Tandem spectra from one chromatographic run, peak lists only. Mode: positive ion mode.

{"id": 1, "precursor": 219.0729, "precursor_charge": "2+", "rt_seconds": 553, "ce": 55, "masses": [304.883, 211.082, 203.143, 203.040, 193.071, 180.089, 179.086, 178.078, 165.070, 135.081, 107.086, 105.070, 91.055, 56.966], "heights": [13.7, 34.5, 31.3, 37.2, 21.7, 18.1, 100.0, 50.3, 26.8, 34.4, 63.6, 15.4, 16.2, 14.4]}

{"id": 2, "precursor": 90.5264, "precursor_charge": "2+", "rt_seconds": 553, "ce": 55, "masses": [131.974, 115.965, 113.964, 99.292, 98.513, 96.010, 88.005, 87.005, 72.938, 71.416, 71.343, 68.953, 65.039, 56.966], "heights": [30.5, 27.5, 100.0, 9.7, 13.6, 11.1, 10.5, 69.9, 28.5, 10.3, 12.5, 16.7, 36.6, 25.5]}

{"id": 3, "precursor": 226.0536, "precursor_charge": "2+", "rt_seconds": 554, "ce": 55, "masses": [199.039, 180.089, 179.086, 178.078, 176.023, 169.029, 158.013, 146.013, 135.081, 128.002, 109.992, 107.086, 84.960, 56.966], "heights": [3.1, 15.2, 100.0, 43.6, 22.8, 3.8, 17.3, 20.5, 5.4, 25.8, 3.5, 9.7, 4.1, 11.2]}

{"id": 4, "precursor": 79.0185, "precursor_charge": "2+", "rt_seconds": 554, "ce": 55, "masses": [113.964, 97.008, 95.050, 88.024, 79.022, 77.311, 72.938, 71.145, 71.130, 71.116, 68.262, 65.650, 63.999, 56.966], "heights": [26.7, 25.5, 70.2, 33.0, 41.5, 21.8, 26.0, 23.5, 25.7, 23.3, 23.5, 27.1, 28.9, 100.0]}

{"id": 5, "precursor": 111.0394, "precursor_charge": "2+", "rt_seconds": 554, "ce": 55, "masses": [203.692, 203.680, 116.972, 105.537, 105.004, 96.531, 88.953, 88.430, 88.005, 70.943, 69.034, 68.953, 68.498, 65.837], "heights": [46.0, 100.0, 36.5, 90.5, 35.8, 65.0, 54.4, 36.6, 38.0, 87.3, 35.5, 69.7, 40.3, 36.1]}

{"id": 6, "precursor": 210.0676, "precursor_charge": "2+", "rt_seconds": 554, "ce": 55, "masses": [192.055, 182.068, 181.065, 180.089, 179.086, 178.078, 174.044, 172.028, 156.033, 154.018, 153.070, 146.049, 144.033, 56.966], "heights": [3.5, 4.0, 10.7, 18.2, 100.0, 53.2, 7.5, 7.9, 6.1, 8.1, 4.6, 7.6, 4.6, 27.6]}

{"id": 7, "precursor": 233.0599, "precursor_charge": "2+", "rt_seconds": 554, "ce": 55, "masses": [273.044, 261.055, 243.044, 241.054, 215.049, 204.604, 192.034, 180.089, 179.086, 178.078, 159.092, 132.081, 130.065, 56.966], "heights": [18.3, 19.8, 17.1, 12.9, 11.4, 5.2, 6.2, 16.7, 100.0, 76.8, 7.6, 5.0, 37.1, 13.8]}

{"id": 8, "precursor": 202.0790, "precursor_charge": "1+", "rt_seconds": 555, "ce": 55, "masses": [180.089, 179.086, 178.078, 176.023, 159.092, 158.066, 158.013, 146.066, 146.013, 132.081, 130.065, 128.056, 128.002, 56.966], "heights": [14.3, 99.7, 100.0, 13.2, 4.0, 10.3, 8.3, 9.3, 18.7, 10.0, 4.1, 12.1, 27.2, 6.2]}

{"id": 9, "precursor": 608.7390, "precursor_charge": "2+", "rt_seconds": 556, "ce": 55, "masses": [568.245, 340.097, 330.113, 312.102, 273.044, 229.050, 228.066, 194.118, 180.089, 179.086, 178.078, 166.087, 151.063, 119.086], "heights": [3.3, 4.5, 8.3, 5.6, 3.1, 3.2, 2.2, 12.6, 11.4, 100.0, 54.5, 7.6, 4.6, 7.4]}

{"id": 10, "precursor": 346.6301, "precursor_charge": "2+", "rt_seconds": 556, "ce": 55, "masses": [298.311, 259.121, 241.111, 180.089, 179.086, 178.078, 161.012, 143.002, 124.076, 116.986, 98.976, 90.056, 88.076, 56.966], "heights": [8.8, 5.1, 5.5, 14.4, 100.0, 57.2, 9.2, 13.6, 4.6, 6.3, 5.3, 6.1, 8.4, 6.7]}

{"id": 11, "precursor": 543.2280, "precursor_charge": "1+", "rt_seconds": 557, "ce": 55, "masses": [304.134, 258.128, 248.143, 247.136, 246.128, 244.112, 233.116, 232.112, 231.105, 217.089, 179.086, 178.078, 130.065, 119.086], "heights": [4.4, 8.2, 4.6, 27.7, 100.0, 3.7, 6.9, 67.5, 48.3, 41.0, 28.9, 22.9, 3.3, 7.2]}

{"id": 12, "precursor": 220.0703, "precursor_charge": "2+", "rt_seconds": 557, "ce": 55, "masses": [233.060, 212.060, 210.044, 201.044, 194.049, 193.037, 192.033, 183.033, 180.089, 179.086, 178.078, 165.022, 121.065, 56.966], "heights": [3.2, 6.4, 30.6, 4.3, 9.5, 7.6, 83.3, 5.4, 13.3, 100.0, 62.8, 2.8, 3.2, 2.8]}

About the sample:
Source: Bacteroides thetaiotaomicron
Mass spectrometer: Thermo Q-Exactive HF
Preparation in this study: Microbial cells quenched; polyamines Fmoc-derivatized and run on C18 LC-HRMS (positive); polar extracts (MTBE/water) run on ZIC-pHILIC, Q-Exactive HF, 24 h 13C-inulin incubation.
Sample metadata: treatment: 13C-labelled inulin tracer; time: 24 h; method: Fmoc-derivatization-LC-HRMS; material: microbial cells; strain: ATCC 29148
Data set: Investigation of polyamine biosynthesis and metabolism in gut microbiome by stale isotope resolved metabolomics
